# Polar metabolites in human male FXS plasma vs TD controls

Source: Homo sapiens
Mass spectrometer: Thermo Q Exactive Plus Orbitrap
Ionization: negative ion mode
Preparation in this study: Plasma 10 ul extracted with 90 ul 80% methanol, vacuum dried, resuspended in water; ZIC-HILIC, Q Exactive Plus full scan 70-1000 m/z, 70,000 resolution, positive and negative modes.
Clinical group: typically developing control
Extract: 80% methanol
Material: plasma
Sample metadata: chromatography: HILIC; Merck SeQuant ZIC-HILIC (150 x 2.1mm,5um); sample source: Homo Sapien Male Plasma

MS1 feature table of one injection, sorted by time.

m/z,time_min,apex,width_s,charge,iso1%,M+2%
172.051,3.56,9.9e4,4,-,-,-
94.992,3.56,8.4e4,32,-,-,-
226.084,3.56,6.7e4,13,-,-,-
195.905,3.58,1.5e5,124,-,-,-
151.006,3.58,7.0e4,6,-,-,-
100.984,3.60,9.8e4,57,-,-,-
265.148,3.63,3.1e5,158,-,-,-
117.927,3.63,1.0e5,24,-,-,-
150.041,3.63,8.1e4,13,-,-,-
174.961,3.63,7.8e4,35,-,-,-
222.992,3.63,7.6e4,10,-,-,-
93.044,3.65,3.9e5,20,-,-,-
201.089,3.65,1.4e5,23,-,-,-
223.073,3.65,1.2e5,6,-,-,-
217.072,3.65,1.0e5,93,-,-,-
174.041,3.65,1.0e5,4,-,-,-
181.050,3.65,9.4e4,19,-,-,-
197.082,3.65,9.1e4,37,-,-,-
190.062,3.65,9.1e4,43,-,-,-
218.104,3.65,8.7e4,10,-,-,-
144.019,3.65,8.4e4,10,-,-,-
294.112,3.65,7.7e4,7,-,-,-
94.976,3.65,6.7e4,27,-,-,-
180.041,3.65,6.5e4,9,-,-,-
256.976,3.66,8.3e4,9,-,-,-
194.045,3.68,4.9e5,13,-,-,-
79.956,3.68,1.8e5,13,-,-,-
100.998,3.68,1.0e5,6,-,-,-
139.003,3.68,8.5e4,65,-,-,-
153.066,3.68,8.2e4,29,-,-,-
178.025,3.68,6.7e4,16,-,-,-
111.044,3.68,6.6e4,14,-,-,-
144.029,3.70,1.4e5,23,-,-,-
241.976,3.70,1.4e5,10,-,-,-
150.055,3.70,1.2e5,20,-,-,-
177.022,3.72,5.1e5,20,-,-,-
127.039,3.72,9.2e4,36,-,-,-
197.067,3.75,3.8e5,32,-,-,-
148.039,3.75,8.5e4,30,-,-,-
115.029,3.77,8.0e4,32,-,-,-
94.976,3.80,7.1e4,10,-,-,-
120.065,3.82,4.2e5,60,-,-,-
105.018,3.82,9.9e4,40,-,-,-
90.026,3.82,7.4e4,43,-,-,-
213.001,3.82,6.9e4,10,-,-,-
100.998,3.84,1.5e5,4,-,-,-
84.019,3.84,9.8e4,7,-,-,-
137.046,3.84,8.8e4,11,-,-,-
146.046,3.84,7.0e4,9,-,-,-
158.081,3.84,6.7e4,14,-,-,-
155.070,3.87,1.2e5,13,-,-,-
79.956,3.89,1.9e5,69,-,-,-
167.045,3.89,1.5e5,33,-,-,-
257.078,3.92,9.3e4,26,-,-,-
103.998,3.92,8.4e4,49,-,-,-
189.041,3.92,7.7e4,6,-,-,-
172.051,3.92,6.7e4,6,-,-,-
197.093,3.92,6.6e4,17,-,-,-
136.990,3.94,4.8e5,16,-,-,-
186.055,3.94,3.6e5,20,-,-,-
179.034,3.94,3.3e5,17,-,-,-
195.052,3.94,2.7e5,26,-,-,-
138.019,3.94,1.2e5,272,-,-,-
100.984,3.94,1.1e5,77,-,-,-
218.104,3.94,8.3e4,12,-,-,-
119.043,3.94,7.8e4,6,-,-,-
158.054,3.94,7.5e4,13,-,-,-
174.041,3.94,7.1e4,7,-,-,-
311.666,3.94,7.0e4,27,-,-,-
293.055,3.94,6.6e4,16,-,-,-
230.997,3.96,1.1e5,11,-,-,-
378.032,3.96,1.0e5,14,1,12,-
142.065,3.99,4.1e5,19,1,13,-
107.049,3.99,1.2e5,23,-,-,-
172.991,4.01,5.3e5,6,-,-,-
188.986,4.01,4.7e5,4,-,-,-
135.970,4.01,4.0e5,278,-,-,-
116.906,4.01,3.9e5,6,-,-,-
123.901,4.01,2.9e5,6,-,-,-
167.057,4.01,1.5e5,179,-,-,-
313.931,4.01,1.5e5,3,-,-,-
367.159,4.01,1.4e5,4,-,-,-
556.326,4.01,1.2e5,6,-,-,-
248.582,4.01,7.1e4,4,-,-,-
229.144,4.04,1.0e5,29,-,-,-
149.993,4.04,7.9e4,37,-,-,-
241.144,4.04,7.9e4,54,1,12,-
153.018,4.06,1.8e5,14,-,-,-
286.912,4.06,1.8e5,40,-,-,-
94.982,4.06,7.9e4,6,-,-,-
186.041,4.08,7.3e4,13,-,-,-
126.030,4.08,6.7e4,7,-,-,-
215.057,4.11,6.6e4,19,-,-,-
227.997,4.11,1.3e5,12,-,-,-
336.899,4.14,7.4e4,118,-,-,-
115.014,4.16,1.5e5,17,-,-,-
84.019,4.16,1.2e5,17,-,-,-
94.040,4.16,1.2e5,43,-,-,-
141.029,4.16,8.5e4,16,-,-,-
125.071,4.16,8.3e4,23,-,-,-
149.071,4.16,7.1e4,12,-,-,-
162.078,4.18,2.3e5,55,-,-,-
97.003,4.18,1.5e5,29,-,-,-
104.024,4.18,1.5e5,19,-,-,-
121.003,4.18,9.8e4,55,-,-,-
95.060,4.18,9.8e4,11,-,-,-
84.027,4.18,9.4e4,23,-,-,-
139.014,4.18,8.0e4,10,-,-,-
127.039,4.18,7.2e4,6,-,-,-
233.924,4.20,1.9e5,42,-,-,-
139.003,4.20,8.3e4,63,-,-,-
389.092,4.21,7.5e4,20,1,21,-
76.003,4.23,2.9e5,22,-,-,-
115.050,4.23,1.6e5,22,-,-,-
137.046,4.23,1.4e5,23,-,-,-
93.044,4.23,1.4e5,19,-,-,-
72.992,4.23,1.4e5,36,-,-,-
79.029,4.23,1.2e5,13,-,-,-
149.054,4.23,1.0e5,27,-,-,-
162.041,4.23,9.6e4,24,-,-,-
154.061,4.23,9.0e4,17,-,-,-
208.061,4.23,8.3e4,16,-,-,-
143.070,4.23,7.3e4,22,-,-,-
164.071,4.23,6.5e4,6,-,-,-
288.909,4.23,6.8e4,42,-,-,-
84.008,4.25,2.8e5,328,-,-,-
100.998,4.25,1.4e5,23,-,-,-
100.003,4.25,1.3e5,60,-,-,-
135.038,4.25,8.1e4,22,-,-,-
153.066,4.25,7.8e4,11,-,-,-
164.034,4.25,7.5e4,6,-,-,-
499.150,4.25,6.8e4,113,-,-,-
132.011,4.28,4.8e5,17,-,-,-
154.086,4.28,8.8e4,50,-,-,-
222.097,4.28,8.7e4,20,-,-,-
394.067,4.28,8.5e4,19,-,-,-
117.927,4.28,8.5e4,32,-,-,-
311.902,4.28,7.1e4,36,-,-,-
305.978,4.28,2.0e5,16,-,-,-
208.934,4.30,3.5e5,82,-,-,-
221.104,4.30,2.4e5,20,-,-,-
189.033,4.30,2.0e5,17,-,-,-
187.073,4.30,1.2e5,22,-,-,-
137.071,4.30,9.6e4,27,-,-,-
156.066,4.30,6.6e4,20,-,-,-
314.056,4.30,6.6e4,20,2,57,-
112.970,4.32,1.2e5,10,-,-,-
219.088,4.32,9.9e4,57,-,-,-
207.088,4.32,8.4e4,27,-,-,-
134.972,4.32,7.7e4,19,-,-,-
170.046,4.32,7.5e4,7,-,-,-
227.129,4.32,6.7e4,32,-,-,-
367.159,4.33,2.0e5,6,-,-,-
127.039,4.35,9.7e4,86,-,-,-
144.019,4.35,6.7e4,6,-,-,-
170.081,4.35,6.4e4,14,-,-,-
195.033,4.37,3.7e5,14,-,-,-
180.077,4.39,1.1e5,82,-,-,-
103.002,4.39,9.9e4,7,-,-,-
133.013,4.42,7.9e5,37,-,-,-
252.002,4.42,5.0e5,12,2,25,-
180.041,4.42,2.5e5,17,-,-,-
234.921,4.42,1.3e5,13,-,-,-
178.072,4.42,1.2e5,24,-,-,-
124.006,4.42,9.2e4,13,-,-,-
174.961,4.42,9.1e4,36,-,-,-
224.056,4.42,7.3e4,11,-,-,-
212.067,4.42,7.0e4,10,-,-,-
164.034,4.42,7.0e4,10,-,-,-
222.991,4.42,7.6e5,10,1,7,6
292.892,4.42,4.2e5,42,-,-,-
293.891,4.42,9.5e4,42,-,-,-
177.077,4.44,4.9e5,58,-,-,-
218.103,4.44,3.8e5,22,-,-,-
310.902,4.44,3.0e5,32,-,-,-
89.013,4.44,2.6e5,27,-,-,-
174.066,4.44,2.4e5,26,-,-,-
241.084,4.44,2.1e5,4,-,-,-
118.004,4.44,1.4e5,6,-,-,-
218.068,4.44,1.3e5,12,-,-,-
252.100,4.44,1.3e5,10,-,-,-
189.041,4.44,1.2e5,6,-,-,-
264.100,4.44,1.1e5,6,-,-,-
103.998,4.44,1.1e5,72,-,-,-
167.045,4.44,1.1e5,31,-,-,-
266.116,4.44,9.7e4,15,-,-,-
187.098,4.44,9.3e4,40,-,-,-
272.883,4.44,9.1e4,121,-,-,-
92.032,4.44,8.7e4,6,-,-,-
192.077,4.44,8.3e4,9,-,-,-
217.108,4.44,8.3e4,21,-,-,-
282.111,4.44,8.3e4,40,-,-,-
217.084,4.44,7.9e4,10,-,-,-
144.029,4.44,7.1e4,13,-,-,-
294.888,4.44,6.8e4,40,-,-,-
248.582,4.44,6.6e4,4,-,-,-
210.931,4.47,1.6e5,30,-,-,-
94.976,4.47,9.9e4,53,-,-,-
190.061,4.47,9.0e4,7,-,-,-
370.869,4.47,8.8e4,40,1,25,-
